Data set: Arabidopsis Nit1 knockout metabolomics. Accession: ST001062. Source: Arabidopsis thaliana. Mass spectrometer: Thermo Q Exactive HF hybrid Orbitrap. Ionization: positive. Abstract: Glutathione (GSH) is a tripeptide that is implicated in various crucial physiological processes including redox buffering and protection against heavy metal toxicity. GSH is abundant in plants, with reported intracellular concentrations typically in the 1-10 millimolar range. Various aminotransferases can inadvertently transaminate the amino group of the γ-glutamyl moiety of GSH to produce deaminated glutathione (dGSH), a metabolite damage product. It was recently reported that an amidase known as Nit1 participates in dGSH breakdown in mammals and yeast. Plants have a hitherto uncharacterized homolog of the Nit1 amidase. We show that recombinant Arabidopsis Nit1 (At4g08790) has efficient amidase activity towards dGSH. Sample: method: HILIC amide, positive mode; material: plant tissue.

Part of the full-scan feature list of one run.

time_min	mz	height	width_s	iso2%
5.41	88.076	5.9e6	10	-
5.41	310.148	5.2e6	4	5
5.41	144.066	2.2e6	4	-
5.41	92.037	1.1e6	4	-
5.42	100.076	7.7e6	1	-
5.43	158.027	5.6e6	10	-
5.43	141.001	2.0e6	12	-
5.44	363.069	5.2e6	7	-
5.44	703.149	2.1e6	6	-
5.44	719.123	1.9e6	6	18
5.45	531.129	3.7e6	5	5
5.45	191.049	3.2e6	7	-
5.45	488.140	9.6e5	6	-
5.46	385.125	4.3e6	6	-
5.46	122.068	2.9e6	4	-
5.46	89.777	1.1e6	5	-
5.46	89.526	7.6e6	4	-
5.46	147.044	6.5e6	4	-
5.46	89.528	5.0e6	4	-
5.46	499.106	4.3e6	3	-
5.46	119.049	3.6e6	4	-
5.46	90.091	3.4e6	1	-
5.46	225.076	3.2e6	3	-
5.46	366.178	1.6e6	4	-
5.46	482.079	1.6e6	2	-
5.46	326.064	1.2e6	4	-
5.46	103.054	1.2e6	5	-
5.46	376.161	9.7e5	6	-
5.46	349.976	9.2e5	3	-
5.47	91.054	3.5e6	5	-
5.47	340.079	3.4e6	5	-
5.47	234.124	1.8e6	3	-
5.47	161.100	1.2e6	4	-
5.47	473.141	1.1e6	4	-
5.48	253.128	5.4e6	6	-
5.48	133.061	2.8e6	6	-
5.48	126.066	1.6e6	2	-
5.48	460.146	1.3e6	3	-
5.48	174.055	1.1e6	4	-
5.49	100.076	7.6e6	5	-
